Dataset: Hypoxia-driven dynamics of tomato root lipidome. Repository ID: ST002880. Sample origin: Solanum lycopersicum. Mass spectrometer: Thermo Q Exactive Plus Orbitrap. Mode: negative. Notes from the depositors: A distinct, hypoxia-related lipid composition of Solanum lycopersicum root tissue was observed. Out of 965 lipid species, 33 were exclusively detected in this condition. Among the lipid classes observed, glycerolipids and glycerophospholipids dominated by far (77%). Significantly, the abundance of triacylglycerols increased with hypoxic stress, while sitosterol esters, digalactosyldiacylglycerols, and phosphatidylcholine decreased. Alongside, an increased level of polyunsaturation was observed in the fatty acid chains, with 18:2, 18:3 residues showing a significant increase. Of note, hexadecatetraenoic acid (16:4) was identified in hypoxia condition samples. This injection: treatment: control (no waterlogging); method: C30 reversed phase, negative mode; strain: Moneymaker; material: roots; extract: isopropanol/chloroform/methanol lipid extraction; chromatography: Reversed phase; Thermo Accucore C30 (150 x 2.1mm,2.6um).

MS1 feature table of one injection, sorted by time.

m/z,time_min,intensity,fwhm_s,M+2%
178.9770,0.06,4.8e5,7,-
207.9307,0.06,3.4e5,7,-
154.9732,0.06,3.0e5,8,-
152.9775,0.06,1.8e5,7,-
336.8588,0.06,1.8e5,7,-
232.9310,0.06,1.1e5,7,-
206.8827,0.12,8.0e4,46,-
197.8073,0.17,3.9e5,8,-
195.8102,0.17,3.5e5,6,-
199.8044,0.17,1.9e5,6,-
210.9160,0.17,7.5e4,43,-
257.9086,0.19,5.2e5,43,-
133.9224,0.19,4.3e5,5,-
293.1761,0.19,3.8e5,6,-
101.9400,0.19,2.7e5,43,-
213.9182,0.19,2.4e5,40,-
130.9277,0.19,1.9e5,10,-
101.9227,0.19,1.2e5,31,-
146.9302,0.19,1.0e5,44,-
247.8796,0.19,7.6e4,13,-
113.9249,0.22,6.0e5,11,-
101.9323,0.22,2.9e5,18,-
304.8986,0.22,9.6e4,42,-
130.9277,0.27,1.8e5,5,-
197.8073,0.31,2.6e5,4,-
195.8102,0.31,2.0e5,4,-
199.8044,0.31,9.2e4,4,-
153.8675,0.31,8.9e4,6,-
115.9594,0.31,8.4e4,35,-
172.8292,0.31,8.1e4,14,-
190.9277,0.35,3.9e5,6,-
100.9245,0.37,3.5e5,4,-
113.9249,0.43,5.6e5,5,-
101.9323,0.44,2.8e5,19,-
241.9135,0.48,1.1e5,48,-
197.8074,0.50,1.7e5,5,-
113.9249,0.52,6.1e5,19,-
100.9246,0.52,3.6e5,24,-
199.8504,0.53,4.1e5,43,-
130.9278,0.53,2.0e5,14,-
115.9152,0.53,9.2e4,33,-
118.9229,0.55,8.0e5,12,-
190.9277,0.55,2.7e5,26,-
213.9103,0.55,1.3e5,43,-
222.8778,0.55,9.7e4,44,-
145.9256,0.61,1.3e5,44,-
197.8073,0.64,2.1e5,5,-
207.8362,0.64,2.1e5,5,-
205.8392,0.64,1.9e5,5,-
195.8102,0.64,1.7e5,7,-
130.9277,0.67,1.9e5,11,-
115.9605,0.70,7.5e4,18,-
341.8574,0.72,1.2e5,40,-
200.8509,0.72,9.9e4,42,-
114.9328,0.73,3.3e5,20,-
303.8986,0.74,3.5e5,43,-
259.9007,0.74,1.0e5,39,-
144.9165,0.74,7.5e4,9,-
201.8585,0.77,7.7e4,42,-
118.9229,0.78,7.5e5,6,-
160.9345,0.78,1.4e5,41,-
258.9009,0.80,4.5e5,43,-
200.8582,0.80,3.5e5,43,-
146.9223,0.80,1.4e5,31,-
113.9249,0.81,8.2e5,9,-
117.9350,0.81,4.7e5,47,-
133.9224,0.83,7.3e5,37,-
117.9178,0.83,5.1e5,46,-
101.9323,0.83,4.4e5,9,-
163.8393,0.83,3.3e5,7,-
165.8364,0.83,3.3e5,10,-
261.9143,0.83,1.7e5,3,-
183.8971,0.83,1.5e5,3,-
112.9884,0.85,4.7e5,9,-
112.9456,0.85,4.1e5,16,-
275.0170,0.85,1.9e5,8,-
343.1765,0.88,8.1e5,15,-
312.8646,0.88,8.0e5,9,-
288.8589,0.88,7.9e5,6,-
226.8160,0.88,7.8e5,8,-
235.9844,0.88,7.7e5,11,-
278.8299,0.88,7.5e5,6,-
261.1345,0.88,7.5e5,12,-
298.8876,0.88,7.1e5,8,-
348.1012,0.88,6.9e5,8,-
226.9962,0.88,6.9e5,12,-
328.1192,0.88,6.8e5,14,-
154.8797,0.88,6.8e5,8,-
246.8739,0.88,6.8e5,9,-
302.8357,0.88,6.7e5,8,-
245.9359,0.88,6.7e5,11,-
332.9222,0.88,6.3e5,9,-
314.8617,0.88,6.3e5,8,-
124.0061,0.88,5.8e5,9,-
373.0813,0.88,5.6e5,9,-
206.9939,0.88,4.9e5,8,-
308.0060,0.88,4.4e5,14,-
308.9165,0.88,4.4e5,8,-
313.0239,0.88,4.0e5,9,-
380.8519,0.88,4.0e5,8,-
361.0700,0.88,3.9e5,6,-
385.1146,0.88,3.8e5,6,-
276.0339,0.88,3.8e5,11,-
219.9837,0.88,3.6e5,11,-
179.0554,0.88,3.5e5,12,-
281.9515,0.88,3.5e5,9,-
374.9070,0.88,3.4e5,8,-
300.7493,0.88,3.3e5,6,-
196.9651,0.88,3.3e5,8,-
439.1172,0.88,3.3e5,6,-
124.9902,0.88,3.2e5,8,-
459.1644,0.88,3.2e5,6,-
171.0421,0.88,3.1e5,8,-
178.9624,0.88,3.1e5,8,-
137.0344,0.88,3.1e5,11,-
250.0002,0.88,2.9e5,8,-
324.8905,0.88,2.9e5,8,-
421.0912,0.88,2.9e5,6,-
355.1033,0.88,2.6e5,6,-
449.1455,0.88,2.6e5,9,-
297.1113,0.88,2.6e5,6,-
366.0929,0.88,2.5e5,6,-
403.1404,0.88,2.5e5,8,-
307.0950,0.88,2.4e5,8,-
127.0366,0.88,2.4e5,10,-
213.0765,0.88,2.4e5,9,-
231.9742,0.88,1.9e5,8,-
321.1113,0.88,1.8e5,6,-
406.8546,0.88,1.8e5,6,-
327.1117,0.88,1.2e5,6,-
215.0324,0.90,8.1e5,9,-
120.9264,0.90,7.3e5,11,-
304.8328,0.90,7.3e5,9,-
215.0922,0.90,6.3e5,14,-
162.9115,0.90,5.7e5,9,-
134.0460,0.90,5.7e5,14,-
186.9175,0.90,5.5e5,9,-
294.8040,0.90,5.5e5,6,-
240.1008,0.90,5.1e5,11,-
256.9030,0.90,5.0e5,9,-
157.0497,0.90,4.8e5,15,-
483.1085,0.90,4.0e5,8,-
129.9746,0.90,3.6e5,9,-
390.8811,0.90,3.5e5,8,-
168.9335,0.90,3.3e5,6,-
362.7916,0.90,3.1e5,6,-
311.1269,0.90,3.0e5,6,-
283.1319,0.90,3.0e5,6,-
299.0905,0.90,2.6e5,6,-
254.0802,0.90,2.5e5,8,-
330.8357,0.90,2.5e5,6,-
140.0053,0.90,2.4e5,8,-
172.0243,0.90,1.8e5,6,-
139.0591,0.90,1.6e5,8,-
188.1003,0.90,1.3e5,6,-
240.0280,0.93,7.3e5,11,-
215.0048,0.93,7.2e5,8,-
443.1416,0.93,4.5e5,8,-
305.1161,0.93,4.2e5,8,-
112.9802,0.93,3.5e5,11,-
204.1235,0.93,3.2e5,8,-
207.0117,0.93,3.1e5,9,-
242.0248,0.93,2.7e5,8,-
397.1276,0.93,2.1e5,8,-
113.0231,0.96,8.3e5,11,-
130.9565,0.96,8.1e5,12,-
337.1423,0.96,7.8e5,8,-
275.1503,0.96,6.3e5,12,-
319.1320,0.96,5.7e5,9,-
289.1296,0.96,5.6e5,12,-
210.9825,0.96,5.3e5,12,-
279.1007,0.96,5.1e5,9,-
349.1601,0.96,4.7e5,8,-
363.1579,0.96,4.4e5,8,-
317.1160,0.96,4.3e5,8,-
186.1129,0.96,4.0e5,19,-
280.9085,0.96,3.3e5,9,-
327.1221,0.96,3.3e5,8,-
270.8798,0.96,3.3e5,9,-
263.0499,0.96,3.0e5,15,-
201.0763,0.96,2.8e5,14,-
329.1524,0.96,2.7e5,6,-
349.1872,0.96,2.5e5,8,-
305.0690,0.96,2.4e5,8,-
291.1006,0.96,2.3e5,6,-
251.0693,0.96,2.2e5,8,-
374.1250,0.96,1.9e5,9,-
181.0499,0.98,7.6e5,12,-
247.0547,0.98,7.0e5,12,-
235.0546,0.98,6.9e5,9,-
159.0653,0.98,6.8e5,17,-
184.8572,0.98,5.9e5,6,-
312.1244,0.98,5.6e5,14,-
345.1561,0.98,5.0e5,22,-
203.0920,0.98,5.0e5,11,-
183.0040,0.98,4.7e5,11,-
263.9917,0.98,4.5e5,14,-
179.0340,0.98,4.3e5,8,-
157.0108,0.98,4.3e5,6,-
225.0338,0.98,4.2e5,9,-
301.1213,0.98,4.1e5,5,-
177.0120,0.98,4.1e5,12,-
227.0923,0.98,4.1e5,14,-
266.0430,0.98,3.9e5,9,-
355.1766,0.98,3.7e5,16,-
297.1344,0.98,3.4e5,11,-
243.0874,0.98,3.3e5,12,-
217.0018,0.98,3.0e5,8,-
343.1403,0.98,2.9e5,9,-
172.0971,0.98,2.9e5,12,-
301.0719,0.98,2.8e5,9,-
183.0655,0.98,2.7e5,11,-
313.1293,0.98,2.6e5,12,-
371.1716,0.98,2.6e5,14,-
189.0570,1.01,8.0e5,6,-
144.9030,1.01,8.0e5,6,-
217.1078,1.01,8.0e5,11,-
281.0458,1.01,7.7e5,9,-
248.0387,1.01,7.7e5,8,-
181.0710,1.01,7.0e5,17,-
274.9629,1.01,6.0e5,15,-
138.8677,1.01,5.9e5,8,-
277.0655,1.01,5.5e5,14,-
115.0388,1.01,5.4e5,11,-
285.1347,1.01,5.2e5,11,-
315.1445,1.01,5.0e5,11,-
243.1238,1.01,4.8e5,12,-
197.0813,1.01,4.7e5,12,-
180.9209,1.01,4.7e5,6,-
147.0652,1.01,4.6e5,12,-
147.0553,1.01,4.4e5,11,-
268.9073,1.01,4.4e5,6,-
155.1067,1.01,4.4e5,8,-
171.0654,1.01,4.3e5,11,-
270.9060,1.01,3.9e5,6,-
569.2456,1.01,3.9e5,8,-
225.0614,1.01,3.8e5,19,-
311.1505,1.01,3.8e5,12,-
245.1030,1.01,3.6e5,11,-
373.1877,1.01,3.6e5,12,-
611.2560,1.01,3.6e5,11,-
273.1347,1.01,3.5e5,9,-
231.0873,1.01,3.4e5,6,-
214.1445,1.01,3.4e5,9,-
251.1289,1.01,3.2e5,9,-
337.1509,1.01,3.2e5,12,-
249.0338,1.01,2.9e5,11,-
259.1189,1.01,2.5e5,11,-
247.1187,1.01,2.5e5,11,-
257.1031,1.01,2.5e5,12,-
241.1081,1.01,2.3e5,11,-
299.8462,1.03,8.1e5,6,-
177.0549,1.03,8.0e5,6,-
317.1607,1.03,8.0e5,12,-
175.0968,1.03,7.9e5,9,-
259.0549,1.03,7.8e5,6,-
355.1113,1.03,7.6e5,8,-
189.1126,1.03,7.5e5,8,-
233.9664,1.03,7.0e5,6,-
161.0254,1.03,6.9e5,6,-
303.8408,1.03,6.7e5,6,-
331.1221,1.03,6.7e5,9,-
389.1545,1.03,6.3e5,11,-
289.1020,1.03,6.1e5,9,-
283.1554,1.03,5.8e5,12,-
397.2233,1.03,5.6e5,9,-
213.1128,1.03,5.6e5,11,-
441.2498,1.03,5.4e5,11,-
329.0968,1.03,5.1e5,9,-
239.0772,1.03,5.1e5,20,-
117.0544,1.03,5.1e5,12,-
143.0703,1.03,5.0e5,11,-
181.0861,1.03,4.4e5,8,-
259.0648,1.03,4.4e5,9,-
327.1817,1.03,4.2e5,9,-
271.1553,1.03,4.2e5,11,-
292.0113,1.03,4.1e5,9,-
257.1395,1.03,4.1e5,12,-
341.1972,1.03,4.1e5,11,-
401.1542,1.03,4.1e5,8,-
315.0814,1.03,3.9e5,6,-
157.0860,1.03,3.8e5,11,-
387.1388,1.03,3.8e5,9,-
279.9040,1.03,3.8e5,15,-
238.0722,1.03,3.8e5,9,-
114.9374,1.03,3.7e5,11,-
327.1454,1.03,3.6e5,8,-
317.0970,1.03,3.5e5,6,-
383.2081,1.03,3.3e5,9,-
413.2196,1.03,3.3e5,6,-
429.2493,1.03,3.2e5,9,-
165.0549,1.03,3.2e5,9,-
189.0762,1.03,3.2e5,8,-
347.1718,1.03,3.1e5,12,-
346.1596,1.03,3.1e5,9,-
359.1076,1.03,2.9e5,12,-
197.9505,1.03,2.9e5,11,-
407.1286,1.03,2.9e5,6,-
369.1924,1.03,2.8e5,12,-
423.2394,1.03,2.8e5,11,-
371.2078,1.03,2.6e5,8,-
231.1236,1.03,2.6e5,6,-
361.1331,1.06,8.1e5,12,-
112.9385,1.06,8.1e5,9,-
230.9813,1.06,7.8e5,14,-
360.1756,1.06,7.6e5,8,-
171.9461,1.06,7.5e5,8,-
347.0600,1.06,6.4e5,9,-
217.0437,1.06,6.3e5,11,-
307.1917,1.06,5.3e5,16,-
431.0955,1.06,4.9e5,6,-
197.0197,1.06,4.8e5,11,-
285.1709,1.06,4.4e5,12,-
311.8720,1.06,4.3e5,8,-
203.1283,1.06,4.2e5,8,-
204.8785,1.06,4.2e5,8,-
178.0198,1.06,3.8e5,11,-
168.0292,1.06,3.6e5,9,-
379.1337,1.06,3.6e5,11,-
253.1032,1.06,3.2e5,6,-
117.0180,1.06,2.9e5,17,-
225.1493,1.06,2.5e5,23,-
207.0505,1.06,2.4e5,43,-
305.0062,1.06,2.2e5,12,-
395.2038,1.08,7.5e5,11,-
425.2551,1.08,5.7e5,11,-
321.9004,1.08,5.2e5,6,-
371.1437,1.08,4.6e5,11,-
429.1855,1.08,4.4e5,14,-
323.1868,1.08,3.9e5,9,-
307.1128,1.08,3.3e5,12,-
445.1812,1.08,3.1e5,16,-
394.2072,1.08,2.6e5,6,-
355.2128,1.11,8.1e5,14,-
347.1434,1.11,8.0e5,12,-
301.1659,1.11,7.7e5,14,-
297.1710,1.11,6.9e5,11,-
285.1170,1.11,6.8e5,8,-
311.1867,1.11,6.6e5,11,-
373.1592,1.11,6.2e5,9,-
353.1971,1.11,5.4e5,12,-
284.9656,1.11,5.0e5,6,-
459.2604,1.11,5.0e5,12,-
233.0751,1.11,4.9e5,9,-
303.1451,1.11,4.5e5,14,-
217.1442,1.11,4.4e5,8,-
261.0705,1.11,4.3e5,11,-
543.2509,1.11,4.3e5,9,-
346.2028,1.11,4.2e5,8,-
179.0705,1.11,3.9e5,11,-
457.2170,1.11,3.4e5,11,-
305.1330,1.11,2.9e5,8,-
273.1710,1.11,2.5e5,6,-
335.1869,1.11,2.5e5,8,-
483.2968,1.11,2.3e5,9,-
504.1891,1.11,2.2e5,6,-
166.0499,1.14,8.2e5,11,-
221.1179,1.14,6.9e5,6,-
281.0756,1.14,6.7e5,9,-
421.2081,1.14,5.8e5,6,-
455.1649,1.14,5.2e5,6,-
313.1575,1.14,4.7e5,8,-
243.1601,1.14,4.7e5,12,-
411.1753,1.14,4.3e5,9,-
461.2761,1.14,4.0e5,6,-
355.1488,1.14,3.9e5,8,-
315.1813,1.14,3.6e5,8,-
513.2432,1.14,3.4e5,8,-
343.2126,1.14,3.1e5,14,-
356.2078,1.14,2.9e5,9,-
185.1176,1.14,2.8e5,14,-
231.1600,1.14,2.7e5,11,-
441.2219,1.14,2.5e5,11,-
487.2274,1.14,2.0e5,16,-
339.0744,1.16,7.7e5,6,-
266.0049,1.16,6.4e5,6,-
402.2223,1.16,5.5e5,8,-
617.4060,1.16,5.5e5,5,-
367.2122,1.16,5.5e5,11,-
475.2640,1.16,5.4e5,6,-
435.2237,1.16,4.7e5,5,-
511.2768,1.16,4.7e5,6,-
393.1013,1.16,4.2e5,6,-
139.1117,1.16,4.0e5,9,-
180.0659,1.16,3.8e5,5,-
325.1660,1.16,3.4e5,14,-
319.1915,1.16,3.4e5,8,-
795.2756,1.16,3.3e5,8,-
379.2147,1.16,3.3e5,11,-
499.2277,1.16,3.1e5,9,-
257.1759,1.16,3.1e5,9,-
288.0162,1.16,2.8e5,6,-
493.3175,1.16,2.8e5,11,-
459.1966,1.16,2.4e5,8,-
209.1542,1.16,2.4e5,8,-
479.2010,1.16,2.4e5,13,-
473.2120,1.16,2.2e5,8,-
384.2030,1.16,2.0e5,6,-
283.1917,1.16,1.8e5,13,-
335.2232,1.16,1.7e5,13,-
